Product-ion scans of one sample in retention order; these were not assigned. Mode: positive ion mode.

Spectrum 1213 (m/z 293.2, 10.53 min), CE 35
major (above 30% of base peak)	208.8 206.9 147.0
moderate (5-30%)	275.2 249.0 247.0 224.9
minor (below 5%)	250.0

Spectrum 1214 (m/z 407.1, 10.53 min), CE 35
major (above 30% of base peak)	222.9
moderate (5-30%)	389.2 317.1
minor (below 5%)	299.2

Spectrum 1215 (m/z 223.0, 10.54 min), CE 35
major (above 30% of base peak)	207.0
moderate (5-30%)	209.0 178.9

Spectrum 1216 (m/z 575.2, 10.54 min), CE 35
major (above 30% of base peak)	490.8 391.1
moderate (5-30%)	407.0 223.0 207.0

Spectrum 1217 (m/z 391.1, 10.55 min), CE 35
major (above 30% of base peak)	306.9 222.9 207.0

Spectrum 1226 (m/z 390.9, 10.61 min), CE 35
major (above 30% of base peak)	306.8 222.9 207.0

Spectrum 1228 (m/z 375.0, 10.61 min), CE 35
major (above 30% of base peak)	290.9 223.0 207.1
moderate (5-30%)	306.9

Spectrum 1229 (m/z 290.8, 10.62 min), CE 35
major (above 30% of base peak)	206.8
moderate (5-30%)	223.0

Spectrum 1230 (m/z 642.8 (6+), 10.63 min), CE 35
major (above 30% of base peak)	558.6
moderate (5-30%)	490.9 474.9 390.9

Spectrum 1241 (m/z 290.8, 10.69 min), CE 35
major (above 30% of base peak)	206.8
moderate (5-30%)	223.0

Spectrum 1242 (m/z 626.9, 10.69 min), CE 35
major (above 30% of base peak)	542.6
moderate (5-30%)	474.9 458.7 390.9 374.9

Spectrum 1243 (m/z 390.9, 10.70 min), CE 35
major (above 30% of base peak)	306.8 223.0
moderate (5-30%)	207.0

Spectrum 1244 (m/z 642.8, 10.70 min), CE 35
major (above 30% of base peak)	558.6
moderate (5-30%)	474.7 390.8

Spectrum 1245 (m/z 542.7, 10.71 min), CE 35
major (above 30% of base peak)	458.5
moderate (5-30%)	390.8 374.7 290.7

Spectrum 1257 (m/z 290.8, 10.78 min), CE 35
major (above 30% of base peak)	206.7

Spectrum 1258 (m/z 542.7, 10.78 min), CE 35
major (above 30% of base peak)	458.5
moderate (5-30%)	390.9 374.7 290.8

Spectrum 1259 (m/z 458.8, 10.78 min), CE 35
major (above 30% of base peak)	374.7 290.7
moderate (5-30%)	206.8

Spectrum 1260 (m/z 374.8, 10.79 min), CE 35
major (above 30% of base peak)	290.8 223.0
moderate (5-30%)	306.9 207.0

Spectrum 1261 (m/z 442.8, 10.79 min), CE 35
major (above 30% of base peak)	358.7 290.7
moderate (5-30%)	374.8 274.7 206.8

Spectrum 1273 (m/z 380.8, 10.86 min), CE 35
major (above 30% of base peak)	296.7
moderate (5-30%)	212.8

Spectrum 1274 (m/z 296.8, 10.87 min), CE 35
major (above 30% of base peak)	212.8

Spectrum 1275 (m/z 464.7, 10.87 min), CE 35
major (above 30% of base peak)	380.8
moderate (5-30%)	396.8

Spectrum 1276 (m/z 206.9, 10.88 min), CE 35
major (above 30% of base peak)	122.8

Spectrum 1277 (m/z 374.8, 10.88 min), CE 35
major (above 30% of base peak)	290.8 223.0
moderate (5-30%)	306.9 207.0

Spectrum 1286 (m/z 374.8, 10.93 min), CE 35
major (above 30% of base peak)	290.8 222.9
moderate (5-30%)	306.9 207.0

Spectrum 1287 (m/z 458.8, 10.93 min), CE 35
major (above 30% of base peak)	374.9 290.8
moderate (5-30%)	206.8
minor (below 5%)	390.6 374.2

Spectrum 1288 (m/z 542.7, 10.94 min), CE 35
major (above 30% of base peak)	458.5
moderate (5-30%)	374.8 290.7

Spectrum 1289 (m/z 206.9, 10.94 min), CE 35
major (above 30% of base peak)	122.8

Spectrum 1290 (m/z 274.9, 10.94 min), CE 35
major (above 30% of base peak)	206.7 190.8
moderate (5-30%)	122.8

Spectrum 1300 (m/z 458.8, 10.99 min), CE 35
major (above 30% of base peak)	374.7 290.8
moderate (5-30%)	206.7

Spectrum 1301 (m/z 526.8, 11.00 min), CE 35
major (above 30% of base peak)	442.5
moderate (5-30%)	374.8 358.8 290.8

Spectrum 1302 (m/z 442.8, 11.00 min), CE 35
major (above 30% of base peak)	358.7 290.7
moderate (5-30%)	274.8 206.8
minor (below 5%)	374.9

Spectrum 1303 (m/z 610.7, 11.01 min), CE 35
major (above 30% of base peak)	526.5
moderate (5-30%)	442.2 374.9

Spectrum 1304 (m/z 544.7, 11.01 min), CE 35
major (above 30% of base peak)	460.4
moderate (5-30%)	458.6 376.6 292.9 290.7

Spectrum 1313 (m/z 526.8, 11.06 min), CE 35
major (above 30% of base peak)	442.5
moderate (5-30%)	374.8 358.7 290.8

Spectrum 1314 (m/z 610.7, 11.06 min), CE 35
major (above 30% of base peak)	526.7 525.9
moderate (5-30%)	593.0 523.9 458.5 456.2 442.9 442.2 254.8 212.8
minor (below 5%)	550.2 439.9 375.0

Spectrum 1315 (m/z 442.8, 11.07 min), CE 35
major (above 30% of base peak)	358.7 290.7
moderate (5-30%)	274.7 206.8

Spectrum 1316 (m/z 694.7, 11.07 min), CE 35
major (above 30% of base peak)	609.8 526.2
moderate (5-30%)	610.5 607.7 542.3

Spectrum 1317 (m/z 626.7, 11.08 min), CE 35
major (above 30% of base peak)	542.6 542.0
moderate (5-30%)	541.3 539.7 458.7 442.1 440.3 375.0

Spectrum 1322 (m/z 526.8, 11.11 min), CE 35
major (above 30% of base peak)	442.5
moderate (5-30%)	374.7 358.7 290.8

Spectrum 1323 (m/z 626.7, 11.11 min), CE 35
major (above 30% of base peak)	542.5
moderate (5-30%)	458.5

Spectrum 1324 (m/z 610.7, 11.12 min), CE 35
major (above 30% of base peak)	526.5
moderate (5-30%)	593.1 523.5 458.5 442.7 441.5 358.8

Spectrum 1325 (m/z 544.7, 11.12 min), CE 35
major (above 30% of base peak)	460.5
moderate (5-30%)	458.6 376.7 292.8 290.7

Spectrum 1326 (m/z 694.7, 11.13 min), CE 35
major (above 30% of base peak)	609.8
moderate (5-30%)	610.8 607.8 542.6 542.0 526.5 525.9 442.7

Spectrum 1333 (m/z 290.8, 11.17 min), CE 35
major (above 30% of base peak)	206.7

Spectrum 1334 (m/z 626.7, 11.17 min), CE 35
major (above 30% of base peak)	542.4
moderate (5-30%)	626.5 589.6 458.5 430.8 414.9 390.7
minor (below 5%)	540.4 442.0

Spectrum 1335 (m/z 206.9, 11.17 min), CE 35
major (above 30% of base peak)	122.8

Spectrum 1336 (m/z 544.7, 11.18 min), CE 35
major (above 30% of base peak)	460.6 459.9
moderate (5-30%)	526.7 458.5 376.7 376.0 292.8 290.8

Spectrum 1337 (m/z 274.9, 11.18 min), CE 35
major (above 30% of base peak)	206.8 190.8 122.9

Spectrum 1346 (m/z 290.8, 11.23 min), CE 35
major (above 30% of base peak)	206.8

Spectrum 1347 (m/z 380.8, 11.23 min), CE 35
major (above 30% of base peak)	334.8 296.7
moderate (5-30%)	212.9
minor (below 5%)	362.1

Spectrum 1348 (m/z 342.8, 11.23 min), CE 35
major (above 30% of base peak)	324.1

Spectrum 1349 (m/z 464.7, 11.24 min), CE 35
major (above 30% of base peak)	418.6
moderate (5-30%)	380.7

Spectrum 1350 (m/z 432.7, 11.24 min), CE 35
major (above 30% of base peak)	386.7
moderate (5-30%)	414.8

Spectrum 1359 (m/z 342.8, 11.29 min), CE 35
major (above 30% of base peak)	324.1
moderate (5-30%)	296.8 295.9 258.9
minor (below 5%)	212.8

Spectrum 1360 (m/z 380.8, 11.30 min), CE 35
major (above 30% of base peak)	334.7 296.7
moderate (5-30%)	212.8
minor (below 5%)	362.1

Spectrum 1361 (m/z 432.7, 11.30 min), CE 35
major (above 30% of base peak)	386.8
moderate (5-30%)	414.7

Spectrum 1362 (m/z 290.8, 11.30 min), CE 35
major (above 30% of base peak)	206.8

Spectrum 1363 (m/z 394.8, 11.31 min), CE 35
major (above 30% of base peak)	354.8 338.9 310.7
moderate (5-30%)	377.0 350.7 348.9 336.8 322.8 308.8 305.7 258.8 214.9
minor (below 5%)	352.7 304.9

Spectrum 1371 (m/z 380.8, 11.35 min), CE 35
major (above 30% of base peak)	334.7 296.7
moderate (5-30%)	212.9

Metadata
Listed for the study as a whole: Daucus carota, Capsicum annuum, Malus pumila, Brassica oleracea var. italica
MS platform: LTQ-FT (Thermo Fisher Scientific)
Sample: organism: Spinacia oleracea; tissue: shoot; isolate: KDRI2022_SE62_KP013
Dataset: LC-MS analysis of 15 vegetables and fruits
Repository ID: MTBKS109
